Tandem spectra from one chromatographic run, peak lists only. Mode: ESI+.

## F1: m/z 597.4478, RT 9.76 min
| m/z | rel. int. |
|---|---|
| 597.4478 | 100 |
| 595.4324 | 46 |
| 341.1991 | 43 |
| 343.2149 | 31 |
| 339.1831 | 16 |
| 342.2015 | 10 |
| 369.1958 | 7 |
| 344.2181 | 6 |
| 594.4163 | 5 |
| 340.1862 | 4 |
| 345.2274 | 3 |
| 370.1996 | 2 |
| 277.1623 | 2 |
| 175.1272 | 2 |

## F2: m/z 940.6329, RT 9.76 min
| m/z | rel. int. |
|---|---|
| 940.6324 | 100 |
| 544.3618 | 73 |
| 545.3654 | 30 |
| 562.3715 | 21 |
| 314.0890 | 13 |
| 563.3762 | 9 |
| 104.0755 | 9 |
| 546.3661 | 5 |
| 132.0748 | 4 |
| 564.3809 | 2 |
| 642.3407 | 1 |
| 315.0928 | 1 |
| 624.3285 | 1 |
| 773.5505 | 1 |

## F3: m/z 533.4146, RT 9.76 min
| m/z | rel. int. |
|---|---|
| 533.4151 | 100 |
| 531.4359 | 89 |
| 531.3802 | 66 |
| 473.3951 | 18 |
| 277.1656 | 17 |
| 275.1482 | 12 |
| 133.0740 | 10 |
| 303.2148 | 10 |
| 530.4214 | 9 |
| 123.0882 | 8 |
| 107.0563 | 7 |
| 175.1272 | 7 |
| 135.0895 | 6 |
| 275.1848 | 6 |

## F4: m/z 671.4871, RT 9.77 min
| m/z | rel. int. |
|---|---|
| 671.4861 | 100 |
| 669.4673 | 45 |
| 415.2394 | 30 |
| 668.4621 | 21 |
| 611.4626 | 15 |
| 417.3068 | 13 |
| 403.2369 | 11 |
| 371.2473 | 11 |
| 609.4491 | 9 |
| 353.1989 | 9 |
| 352.3127 | 9 |
| 416.2482 | 9 |
| 355.2166 | 7 |
| 612.4593 | 7 |

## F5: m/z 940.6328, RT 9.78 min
| m/z | rel. int. |
|---|---|
| 940.6333 | 100 |
| 544.3625 | 70 |
| 562.3726 | 26 |
| 545.3649 | 26 |
| 314.0900 | 11 |
| 104.0756 | 11 |
| 563.3743 | 8 |
| 546.3671 | 6 |
| 132.0741 | 3 |
| 315.0949 | 2 |
| 681.5805 | 2 |
| 564.3846 | 1 |
| 938.6365 | 1 |
| 682.5834 | 1 |

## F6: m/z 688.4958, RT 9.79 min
| m/z | rel. int. |
|---|---|
| 432.2488 | 100 |
| 433.2533 | 28 |
| 368.2476 | 16 |
| 688.4962 | 14 |
| 434.2519 | 7 |
| 369.2509 | 5 |
| 685.4707 | 4 |
| 685.4948 | 4 |
| 686.4686 | 3 |
| 624.4932 | 3 |
| 234.1299 | 2 |
| 166.0613 | 2 |
| 435.2499 | 1 |
| 350.2962 | 1 |

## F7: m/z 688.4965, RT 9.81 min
| m/z | rel. int. |
|---|---|
| 432.2486 | 100 |
| 688.4958 | 47 |
| 433.2531 | 31 |
| 368.2481 | 24 |
| 624.4962 | 13 |
| 434.2521 | 8 |
| 685.4969 | 8 |
| 369.2518 | 8 |
| 234.1297 | 6 |
| 625.4986 | 6 |
| 686.4745 | 4 |
| 626.5093 | 3 |
| 166.0601 | 3 |
| 430.2306 | 2 |

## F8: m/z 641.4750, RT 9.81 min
| m/z | rel. int. |
|---|---|
| 641.4749 | 100 |
| 639.4567 | 51 |
| 385.2272 | 26 |
| 581.4543 | 16 |
| 355.1786 | 16 |
| 353.1984 | 10 |
| 518.4920 | 9 |
| 500.4805 | 8 |
| 638.4756 | 8 |
| 386.2303 | 7 |
| 325.2027 | 7 |
| 579.4378 | 6 |
| 638.5337 | 6 |
| 356.1865 | 6 |

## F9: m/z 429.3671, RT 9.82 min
| m/z | rel. int. |
|---|---|
| 165.0679 | 100 |
| 163.0886 | 20 |
| 177.0698 | 18 |
| 429.3670 | 17 |
| 191.0860 | 16 |
| 205.1036 | 15 |
| 166.0718 | 11 |
| 149.0709 | 11 |
| 219.1193 | 10 |
| 137.0700 | 6 |
| 175.0887 | 5 |
| 233.1368 | 3 |
| 189.1050 | 3 |
| 139.0503 | 3 |

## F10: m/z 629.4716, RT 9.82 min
| m/z | rel. int. |
|---|---|
| 627.4561 | 100 |
| 629.4696 | 89 |
| 371.2098 | 31 |
| 626.4457 | 29 |
| 626.5247 | 24 |
| 373.2246 | 23 |
| 327.2177 | 12 |
| 370.1993 | 9 |
| 375.2428 | 9 |
| 372.2145 | 9 |
| 374.2283 | 8 |
| 325.2011 | 7 |
| 369.1934 | 6 |
| 175.0878 | 6 |

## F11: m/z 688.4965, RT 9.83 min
| m/z | rel. int. |
|---|---|
| 688.4965 | 100 |
| 432.2493 | 65 |
| 368.2482 | 34 |
| 624.4971 | 29 |
| 433.2517 | 19 |
| 625.5007 | 15 |
| 234.1306 | 9 |
| 369.2525 | 8 |
| 685.4636 | 6 |
| 166.0608 | 6 |
| 434.2534 | 5 |
| 686.4709 | 4 |
| 626.5068 | 4 |
| 137.0337 | 4 |

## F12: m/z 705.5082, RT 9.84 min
| m/z | rel. int. |
|---|---|
| 705.5083 | 100 |
| 451.2774 | 21 |
| 449.2617 | 18 |
| 452.2806 | 6 |
| 450.2647 | 5 |
| 703.5024 | 3 |
| 395.2123 | 2 |
| 448.2439 | 2 |
| 702.5104 | 1 |
| 702.4679 | 1 |
| 453.2821 | 1 |
| 137.0336 | 1 |
| 447.2455 | 1 |
| 642.5798 | 1 |

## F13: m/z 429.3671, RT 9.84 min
| m/z | rel. int. |
|---|---|
| 165.0682 | 100 |
| 163.0886 | 18 |
| 177.0694 | 17 |
| 205.1032 | 16 |
| 191.0865 | 13 |
| 429.3665 | 13 |
| 166.0717 | 11 |
| 149.0714 | 11 |
| 219.1191 | 8 |
| 175.0900 | 6 |
| 137.0700 | 5 |
| 233.1369 | 4 |
| 187.0903 | 4 |
| 135.0543 | 3 |

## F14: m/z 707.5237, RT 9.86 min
| m/z | rel. int. |
|---|---|
| 707.5233 | 100 |
| 705.5090 | 45 |
| 451.2774 | 38 |
| 452.2814 | 11 |
| 449.2618 | 8 |
| 450.2658 | 2 |
| 453.2833 | 2 |
| 569.4543 | 1 |
| 571.4686 | 1 |
| 315.2187 | 1 |
| 633.4498 | 1 |
| 704.5005 | 1 |
| 448.2434 | 1 |
| 137.0333 | 1 |

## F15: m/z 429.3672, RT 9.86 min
| m/z | rel. int. |
|---|---|
| 165.0680 | 100 |
| 177.0697 | 18 |
| 163.0888 | 17 |
| 205.1031 | 16 |
| 191.0863 | 16 |
| 429.3656 | 15 |
| 166.0716 | 12 |
| 149.0710 | 11 |
| 219.1208 | 9 |
| 233.1360 | 6 |
| 175.0895 | 6 |
| 137.0701 | 5 |
| 137.0329 | 5 |
| 187.0912 | 4 |

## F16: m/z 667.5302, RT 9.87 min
| m/z | rel. int. |
|---|---|
| 137.0333 | 100 |
| 411.2824 | 42 |
| 177.0692 | 25 |
| 189.0708 | 21 |
| 203.0877 | 16 |
| 325.2054 | 16 |
| 175.0531 | 15 |
| 412.2858 | 14 |
| 271.1555 | 12 |
| 135.0903 | 10 |
| 138.0370 | 9 |
| 109.0710 | 9 |
| 175.1264 | 8 |
| 215.0887 | 8 |

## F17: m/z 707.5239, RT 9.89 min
| m/z | rel. int. |
|---|---|
| 707.5240 | 100 |
| 451.2776 | 25 |
| 705.5081 | 25 |
| 452.2810 | 8 |
| 449.2615 | 5 |
| 450.2662 | 2 |
| 633.4510 | 1 |
| 453.2844 | 1 |
| 377.2029 | 1 |
| 571.4687 | 1 |
| 315.2188 | 1 |
| 605.4537 | 1 |

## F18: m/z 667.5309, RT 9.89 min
| m/z | rel. int. |
|---|---|
| 137.0335 | 100 |
| 411.2831 | 39 |
| 177.0696 | 24 |
| 189.0706 | 23 |
| 203.0878 | 16 |
| 175.0535 | 15 |
| 271.1554 | 13 |
| 325.2055 | 13 |
| 412.2863 | 12 |
| 215.0881 | 10 |
| 135.0903 | 10 |
| 189.1437 | 9 |
| 109.0711 | 9 |
| 138.0370 | 8 |

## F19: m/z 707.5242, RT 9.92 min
| m/z | rel. int. |
|---|---|
| 707.5236 | 100 |
| 705.5084 | 53 |
| 451.2777 | 26 |
| 449.2619 | 11 |
| 452.2810 | 8 |
| 450.2637 | 4 |
| 633.4485 | 3 |
| 377.2007 | 3 |
| 605.4554 | 2 |
| 704.5121 | 2 |
| 634.4530 | 1 |
| 448.2459 | 1 |
| 453.2886 | 1 |
| 346.2639 | 1 |

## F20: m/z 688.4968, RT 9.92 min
| m/z | rel. int. |
|---|---|
| 688.4957 | 100 |
| 432.2487 | 64 |
| 368.2478 | 33 |
| 624.4981 | 20 |
| 433.2528 | 15 |
| 625.4976 | 10 |
| 369.2509 | 8 |
| 434.2504 | 5 |
| 685.5045 | 5 |
| 137.0335 | 4 |
| 166.0605 | 4 |
| 686.4973 | 3 |
| 300.1805 | 3 |
| 370.2601 | 3 |

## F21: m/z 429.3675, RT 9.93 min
| m/z | rel. int. |
|---|---|
| 165.0679 | 100 |
| 177.0686 | 19 |
| 163.0880 | 18 |
| 205.1021 | 17 |
| 191.0865 | 17 |
| 429.3662 | 15 |
| 149.0706 | 11 |
| 166.0717 | 11 |
| 219.1200 | 9 |
| 175.0889 | 8 |
| 137.0695 | 5 |
| 139.0495 | 5 |
| 187.0914 | 5 |
| 135.0542 | 4 |

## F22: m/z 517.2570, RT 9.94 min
| m/z | rel. int. |
|---|---|
| 517.2573 | 100 |
| 488.2163 | 9 |
| 515.4052 | 5 |
| 489.2222 | 3 |
| 502.2372 | 2 |
| 489.2549 | 2 |
| 461.2649 | 2 |
| 238.1645 | 1 |
| 259.1521 | 1 |
| 237.1280 | 1 |
| 503.2347 | 1 |
| 490.2284 | 1 |
| 462.2663 | 1 |
| 161.1086 | 1 |

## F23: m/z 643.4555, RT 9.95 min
| m/z | rel. int. |
|---|---|
| 643.4554 | 100 |
| 641.4742 | 19 |
| 502.4955 | 8 |
| 520.5056 | 8 |
| 264.2550 | 5 |
| 500.4801 | 5 |
| 518.4902 | 5 |
| 385.2282 | 4 |
| 640.4639 | 4 |
| 581.4521 | 3 |
| 585.4838 | 3 |
| 280.2513 | 3 |
| 361.2261 | 3 |
| 262.2383 | 3 |

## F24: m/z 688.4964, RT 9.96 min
| m/z | rel. int. |
|---|---|
| 688.4974 | 100 |
| 432.2491 | 64 |
| 368.2463 | 30 |
| 685.4938 | 23 |
| 433.2552 | 20 |
| 624.4966 | 16 |
| 686.4733 | 12 |
| 625.4934 | 9 |
| 369.2534 | 8 |
| 137.0336 | 7 |
| 434.2522 | 6 |
| 429.2212 | 5 |
| 135.0909 | 5 |
| 411.2826 | 4 |

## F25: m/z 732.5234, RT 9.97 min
| m/z | rel. int. |
|---|---|
| 732.5230 | 100 |
| 480.3080 | 33 |
| 668.5235 | 32 |
| 416.3075 | 24 |
| 669.5276 | 15 |
| 481.3112 | 9 |
| 417.3101 | 7 |
| 610.5184 | 4 |
| 670.5309 | 4 |
| 418.3214 | 3 |
| 626.5112 | 2 |
| 482.3094 | 2 |
| 358.2998 | 2 |
| 611.5187 | 1 |

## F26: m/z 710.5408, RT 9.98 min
| m/z | rel. int. |
|---|---|
| 707.5248 | 100 |
| 708.5256 | 69 |
| 334.3011 | 39 |
| 394.3256 | 31 |
| 451.2758 | 26 |
| 458.3243 | 21 |
| 440.3147 | 21 |
| 710.5375 | 18 |
| 416.3121 | 17 |
| 333.1946 | 17 |
| 352.3111 | 15 |
| 376.3116 | 12 |
| 452.2796 | 11 |
| 108.0181 | 11 |

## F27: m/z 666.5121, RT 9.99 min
| m/z | rel. int. |
|---|---|
| 666.5113 | 100 |
| 438.2962 | 33 |
| 602.5117 | 29 |
| 374.2951 | 14 |
| 603.5146 | 13 |
| 439.2998 | 9 |
| 375.2994 | 4 |
| 604.5189 | 2 |
| 440.2978 | 2 |
| 152.0437 | 2 |
| 376.3083 | 2 |
| 251.1822 | 2 |
| 663.5075 | 2 |
| 124.0143 | 2 |

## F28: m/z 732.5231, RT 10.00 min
| m/z | rel. int. |
|---|---|
| 732.5236 | 100 |
| 668.5240 | 31 |
| 480.3081 | 29 |
| 416.3075 | 22 |
| 669.5292 | 18 |
| 481.3132 | 8 |
| 729.5421 | 6 |
| 730.5302 | 5 |
| 610.5197 | 5 |
| 417.3085 | 4 |
| 383.3598 | 3 |
| 670.5268 | 3 |
| 321.3040 | 3 |
| 349.1883 | 3 |

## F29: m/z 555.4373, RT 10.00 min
| m/z | rel. int. |
|---|---|
| 555.4360 | 100 |
| 299.1862 | 49 |
| 325.2035 | 21 |
| 553.4216 | 16 |
| 300.1891 | 10 |
| 245.1359 | 5 |
| 301.2013 | 4 |
| 326.2078 | 4 |
| 165.0676 | 4 |
| 552.4095 | 2 |
| 297.1718 | 2 |
| 159.0932 | 2 |
| 133.0750 | 2 |
| 301.1688 | 2 |

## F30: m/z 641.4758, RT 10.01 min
| m/z | rel. int. |
|---|---|
| 352.3114 | 100 |
| 641.4755 | 58 |
| 639.4611 | 34 |
| 416.3138 | 27 |
| 108.0175 | 21 |
| 353.3147 | 19 |
| 359.2098 | 18 |
| 581.4526 | 14 |
| 383.2122 | 12 |
| 385.2277 | 11 |
| 500.4781 | 9 |
| 334.3019 | 8 |
| 638.4491 | 8 |
| 579.4349 | 8 |

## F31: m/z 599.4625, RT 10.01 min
| m/z | rel. int. |
|---|---|
| 599.4621 | 100 |
| 597.4475 | 47 |
| 343.2151 | 29 |
| 345.2303 | 14 |
| 341.1991 | 12 |
| 596.4374 | 11 |
| 344.2189 | 7 |
| 346.2337 | 3 |
| 342.2018 | 3 |
| 219.0434 | 2 |
| 583.4742 | 2 |
| 327.2186 | 2 |
| 339.1831 | 1 |
| 340.1879 | 1 |

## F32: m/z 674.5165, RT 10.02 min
| m/z | rel. int. |
|---|---|
| 674.5167 | 100 |
| 422.3007 | 37 |
| 610.5172 | 32 |
| 358.2997 | 16 |
| 611.5195 | 14 |
| 423.3043 | 10 |
| 611.4656 | 8 |
| 355.2152 | 8 |
| 671.4872 | 6 |
| 612.4671 | 4 |
| 672.4929 | 4 |
| 359.3043 | 4 |
| 612.5239 | 3 |
| 424.3012 | 3 |

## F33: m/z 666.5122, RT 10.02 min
| m/z | rel. int. |
|---|---|
| 666.5112 | 100 |
| 438.2968 | 36 |
| 602.5121 | 30 |
| 374.2960 | 17 |
| 603.5143 | 13 |
| 439.2993 | 10 |
| 375.3014 | 4 |
| 440.2983 | 3 |
| 611.4605 | 2 |
| 355.2170 | 2 |
| 663.5043 | 2 |
| 604.5153 | 2 |
| 376.3076 | 2 |
| 531.4739 | 2 |

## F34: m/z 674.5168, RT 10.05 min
| m/z | rel. int. |
|---|---|
| 674.5165 | 100 |
| 422.3010 | 41 |
| 610.5168 | 32 |
| 358.3000 | 16 |
| 611.5203 | 15 |
| 423.3044 | 11 |
| 359.3026 | 4 |
| 671.4869 | 4 |
| 611.4655 | 4 |
| 612.5233 | 4 |
| 672.4943 | 3 |
| 424.3029 | 3 |
| 360.3147 | 3 |
| 355.2159 | 2 |

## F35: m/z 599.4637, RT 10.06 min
| m/z | rel. int. |
|---|---|
| 599.4641 | 100 |
| 597.4488 | 42 |
| 343.2148 | 22 |
| 345.2305 | 15 |
| 341.1996 | 12 |
| 539.4422 | 8 |
| 344.2175 | 6 |
| 596.4413 | 5 |
| 540.4460 | 4 |
| 342.2032 | 3 |
| 346.2335 | 2 |
| 166.0252 | 2 |
| 285.2090 | 2 |
| 219.0446 | 1 |

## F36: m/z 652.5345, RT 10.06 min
| m/z | rel. int. |
|---|---|
| 336.3156 | 100 |
| 649.4788 | 32 |
| 650.4838 | 32 |
| 108.0177 | 30 |
| 400.3169 | 25 |
| 337.3191 | 20 |
| 595.4390 | 12 |
| 399.2081 | 11 |
| 397.2272 | 11 |
| 243.1951 | 10 |
| 399.2430 | 9 |
| 175.1270 | 8 |
| 201.1441 | 8 |
| 593.4556 | 7 |

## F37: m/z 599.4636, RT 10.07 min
| m/z | rel. int. |
|---|---|
| 599.4636 | 100 |
| 597.4481 | 47 |
| 343.2147 | 24 |
| 345.2317 | 16 |
| 341.1994 | 12 |
| 539.4418 | 10 |
| 596.4386 | 7 |
| 344.2182 | 5 |
| 540.4448 | 4 |
| 346.2346 | 3 |
| 342.2033 | 3 |
| 254.2318 | 2 |
| 285.2086 | 2 |
| 347.2456 | 1 |

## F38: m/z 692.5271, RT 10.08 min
| m/z | rel. int. |
|---|---|
| 692.5267 | 100 |
| 438.2967 | 27 |
| 628.5280 | 24 |
| 374.2958 | 12 |
| 629.5331 | 12 |
| 439.2998 | 8 |
| 690.5106 | 7 |
| 689.4982 | 7 |
| 630.5315 | 3 |
| 434.2642 | 2 |
| 440.2997 | 2 |
| 375.2955 | 2 |
| 376.3090 | 2 |
| 626.5111 | 2 |

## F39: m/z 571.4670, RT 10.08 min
| m/z | rel. int. |
|---|---|
| 571.4673 | 100 |
| 569.4185 | 22 |
| 319.2140 | 9 |
| 513.4260 | 7 |
| 303.2183 | 6 |
| 317.1977 | 6 |
| 315.1826 | 5 |
| 313.1654 | 5 |
| 568.4348 | 4 |
| 555.4376 | 4 |
| 313.2043 | 4 |
| 304.2220 | 2 |
| 133.0748 | 2 |
| 147.0918 | 2 |

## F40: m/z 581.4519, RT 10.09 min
| m/z | rel. int. |
|---|---|
| 581.4526 | 100 |
| 325.2031 | 70 |
| 579.4381 | 66 |
| 327.2185 | 35 |
| 323.1879 | 29 |
| 326.2065 | 16 |
| 324.1912 | 8 |
| 578.4397 | 7 |
| 159.0926 | 5 |
| 328.2216 | 5 |
| 145.0752 | 4 |
| 147.0911 | 4 |
| 133.0749 | 4 |
| 173.1113 | 4 |

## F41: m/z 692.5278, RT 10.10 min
| m/z | rel. int. |
|---|---|
| 692.5267 | 100 |
| 438.2960 | 34 |
| 628.5293 | 29 |
| 374.2944 | 16 |
| 629.5316 | 14 |
| 690.5126 | 12 |
| 439.3005 | 10 |
| 434.2635 | 5 |
| 689.4903 | 4 |
| 375.2976 | 4 |
| 630.5387 | 3 |
| 626.5119 | 3 |
| 440.2981 | 3 |
| 435.2685 | 2 |

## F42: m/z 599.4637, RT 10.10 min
| m/z | rel. int. |
|---|---|
| 599.4627 | 100 |
| 597.4487 | 62 |
| 343.2148 | 19 |
| 341.1983 | 17 |
| 345.2305 | 14 |
| 596.4390 | 13 |
| 539.4405 | 8 |
| 342.2021 | 4 |
| 540.4421 | 4 |
| 344.2172 | 4 |
| 285.2069 | 2 |
| 340.1907 | 2 |
| 346.2330 | 2 |
| 339.1820 | 2 |

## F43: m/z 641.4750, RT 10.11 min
| m/z | rel. int. |
|---|---|
| 641.4750 | 100 |
| 385.2273 | 49 |
| 639.4599 | 36 |
| 357.2302 | 29 |
| 386.2304 | 11 |
| 581.4503 | 10 |
| 341.2357 | 10 |
| 383.2108 | 7 |
| 358.2352 | 7 |
| 579.4351 | 5 |
| 638.4435 | 5 |
| 387.2405 | 5 |
| 403.2422 | 4 |
| 585.4822 | 3 |

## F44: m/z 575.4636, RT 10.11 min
| m/z | rel. int. |
|---|---|
| 575.4632 | 100 |
| 573.4471 | 43 |
| 319.2133 | 23 |
| 323.1868 | 9 |
| 572.4700 | 8 |
| 513.4256 | 7 |
| 320.2173 | 5 |
| 317.1967 | 3 |
| 325.2030 | 3 |
| 159.0934 | 3 |
| 267.1971 | 2 |
| 187.1268 | 2 |
| 295.1749 | 2 |
| 119.0576 | 2 |

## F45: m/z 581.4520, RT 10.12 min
| m/z | rel. int. |
|---|---|
| 581.4523 | 100 |
| 579.4378 | 50 |
| 325.2029 | 41 |
| 323.1877 | 20 |
| 578.4487 | 15 |
| 327.2191 | 11 |
| 326.2075 | 9 |
| 324.1920 | 6 |
| 159.0931 | 4 |
| 133.0737 | 3 |
| 145.0766 | 3 |
| 119.0572 | 3 |
| 327.1815 | 3 |
| 267.1958 | 3 |

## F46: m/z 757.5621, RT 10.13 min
| m/z | rel. int. |
|---|---|
| 757.5618 | 100 |
| 471.3258 | 27 |
| 472.3304 | 8 |
| 469.3103 | 5 |
| 473.3312 | 2 |
| 754.5662 | 2 |
| 470.3132 | 2 |
| 755.5505 | 1 |
| 755.5857 | 1 |
| 137.0328 | 1 |
| 339.2779 | 1 |
| 625.5184 | 1 |
| 184.0530 | 1 |
| 147.0938 | 1 |

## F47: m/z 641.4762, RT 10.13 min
| m/z | rel. int. |
|---|---|
| 641.4748 | 100 |
| 639.4610 | 45 |
| 385.2273 | 35 |
| 581.4531 | 25 |
| 357.2314 | 18 |
| 383.2116 | 15 |
| 638.4535 | 12 |
| 579.4376 | 10 |
| 325.2038 | 10 |
| 582.4595 | 9 |
| 386.2313 | 7 |
| 583.4600 | 6 |
| 341.2359 | 6 |
| 387.2410 | 5 |

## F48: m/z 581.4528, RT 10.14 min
| m/z | rel. int. |
|---|---|
| 581.4520 | 100 |
| 579.4368 | 67 |
| 325.2034 | 39 |
| 578.4468 | 16 |
| 323.1880 | 15 |
| 327.2183 | 13 |
| 326.2073 | 8 |
| 324.1907 | 3 |
| 133.0748 | 3 |
| 145.0759 | 2 |
| 267.1965 | 2 |
| 105.0400 | 2 |
| 173.1098 | 2 |
| 161.1101 | 2 |

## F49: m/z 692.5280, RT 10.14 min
| m/z | rel. int. |
|---|---|
| 692.5272 | 100 |
| 628.5283 | 32 |
| 438.2957 | 27 |
| 689.4799 | 20 |
| 690.4971 | 18 |
| 374.2961 | 14 |
| 629.5322 | 14 |
| 630.5395 | 9 |
| 439.2991 | 8 |
| 434.2661 | 4 |
| 406.2085 | 4 |
| 447.2446 | 4 |
| 437.2977 | 3 |
| 375.2968 | 3 |

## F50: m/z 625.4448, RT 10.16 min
| m/z | rel. int. |
|---|---|
| 369.1955 | 100 |
| 625.4446 | 28 |
| 622.0294 | 25 |
| 370.1992 | 23 |
| 623.0315 | 7 |
| 623.4681 | 5 |
| 622.4828 | 4 |
| 371.2042 | 4 |
| 540.0043 | 3 |
| 558.4850 | 2 |
| 477.9875 | 1 |
| 356.1706 | 1 |

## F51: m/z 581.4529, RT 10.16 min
| m/z | rel. int. |
|---|---|
| 325.2034 | 100 |
| 581.4519 | 60 |
| 326.2069 | 25 |
| 579.4374 | 23 |
| 327.2173 | 12 |
| 323.1865 | 7 |
| 307.1920 | 7 |
| 578.4423 | 3 |
| 328.2230 | 3 |
| 147.0920 | 2 |
| 308.1965 | 2 |
| 159.0932 | 2 |
| 133.0733 | 2 |
| 107.0546 | 2 |

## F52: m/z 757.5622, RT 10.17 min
| m/z | rel. int. |
|---|---|
| 757.5619 | 100 |
| 754.5675 | 25 |
| 471.3257 | 25 |
| 755.5641 | 17 |
| 472.3272 | 7 |
| 630.5404 | 5 |
| 184.0529 | 5 |
| 469.3087 | 5 |
| 498.3225 | 4 |
| 374.2941 | 4 |
| 631.5475 | 4 |
| 499.3252 | 3 |
| 458.3215 | 3 |
| 470.3227 | 2 |

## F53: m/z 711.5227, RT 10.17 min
| m/z | rel. int. |
|---|---|
| 333.1961 | 100 |
| 301.1688 | 28 |
| 334.1992 | 23 |
| 165.0683 | 18 |
| 708.5266 | 12 |
| 283.1563 | 12 |
| 273.1708 | 12 |
| 203.0872 | 10 |
| 163.0523 | 9 |
| 177.0696 | 9 |
| 709.5273 | 8 |
| 352.3127 | 8 |
| 151.0510 | 7 |
| 416.3145 | 6 |

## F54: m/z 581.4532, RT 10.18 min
| m/z | rel. int. |
|---|---|
| 325.2032 | 100 |
| 581.4525 | 39 |
| 326.2067 | 22 |
| 307.1921 | 8 |
| 579.4376 | 7 |
| 327.2139 | 5 |
| 323.1878 | 2 |
| 133.0744 | 2 |
| 308.1945 | 2 |
| 159.0933 | 2 |
| 107.0550 | 2 |
| 147.0920 | 1 |
| 119.0573 | 1 |
| 175.1264 | 1 |

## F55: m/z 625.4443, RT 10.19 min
| m/z | rel. int. |
|---|---|
| 369.1953 | 100 |
| 622.0284 | 26 |
| 625.4454 | 24 |
| 370.1988 | 23 |
| 623.4646 | 7 |
| 623.0313 | 6 |
| 371.2074 | 6 |
| 540.0024 | 4 |
| 563.4429 | 3 |
| 622.4808 | 2 |
| 367.2179 | 2 |
| 367.1805 | 2 |
| 477.9862 | 1 |
| 307.1935 | 1 |

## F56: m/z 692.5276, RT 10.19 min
| m/z | rel. int. |
|---|---|
| 692.5266 | 100 |
| 438.2968 | 33 |
| 628.5276 | 26 |
| 449.2604 | 13 |
| 374.2950 | 12 |
| 629.5311 | 10 |
| 439.2991 | 9 |
| 690.5101 | 7 |
| 630.5365 | 4 |
| 689.5352 | 4 |
| 375.2966 | 3 |
| 689.5002 | 3 |
| 450.2643 | 2 |
| 434.2635 | 2 |

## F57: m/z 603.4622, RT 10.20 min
| m/z | rel. int. |
|---|---|
| 601.4790 | 100 |
| 603.4612 | 48 |
| 600.4666 | 27 |
| 345.2307 | 16 |
| 267.1961 | 11 |
| 159.0934 | 9 |
| 211.1295 | 9 |
| 347.2108 | 7 |
| 147.0918 | 7 |
| 133.0741 | 7 |
| 285.2076 | 6 |
| 227.1628 | 6 |
| 161.1091 | 5 |
| 187.1281 | 5 |

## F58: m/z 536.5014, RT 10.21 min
| m/z | rel. int. |
|---|---|
| 262.2384 | 100 |
| 263.2418 | 23 |
| 280.2505 | 18 |
| 250.2379 | 8 |
| 256.2485 | 4 |
| 281.2533 | 4 |
| 518.4908 | 3 |
| 94.0325 | 3 |
| 264.2446 | 2 |
| 133.0744 | 2 |
| 251.2403 | 2 |
| 500.4792 | 2 |
| 121.0732 | 1 |
| 245.2120 | 1 |

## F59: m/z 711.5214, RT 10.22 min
| m/z | rel. int. |
|---|---|
| 333.1958 | 100 |
| 301.1677 | 29 |
| 334.1994 | 21 |
| 165.0681 | 16 |
| 273.1717 | 11 |
| 163.0520 | 11 |
| 203.0869 | 10 |
| 177.0690 | 10 |
| 283.1559 | 10 |
| 708.5310 | 7 |
| 709.5256 | 6 |
| 709.5560 | 6 |
| 151.0497 | 6 |
| 205.1028 | 5 |

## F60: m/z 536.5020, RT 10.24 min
| m/z | rel. int. |
|---|---|
| 262.2386 | 100 |
| 263.2419 | 21 |
| 280.2507 | 18 |
| 250.2380 | 8 |
| 256.2488 | 4 |
| 281.2533 | 4 |
| 94.0331 | 3 |
| 518.4908 | 3 |
| 245.2110 | 2 |
| 264.2450 | 2 |
| 119.0572 | 1 |
| 133.0745 | 1 |
| 95.0529 | 1 |
| 135.0907 | 1 |

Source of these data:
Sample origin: Sarcophyton glaucum
Mass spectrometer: maXis
Preparation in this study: Dried coral extracted with dichloromethane-methanol (1:1); internal standard added; reverse-phase C18 LC, ESI positive, maXis QTOF.
Run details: material: soft coral tissue, dried; method: C18 reverse phase, ESI positive, maXis; latitude and longitude as deposited: 7.27 N, 134.53 E; genotype: clade F; extract: dichloromethane-methanol (1:1)
Project: Sarcophyton coral samples from Palau
Keywords: coral
Repository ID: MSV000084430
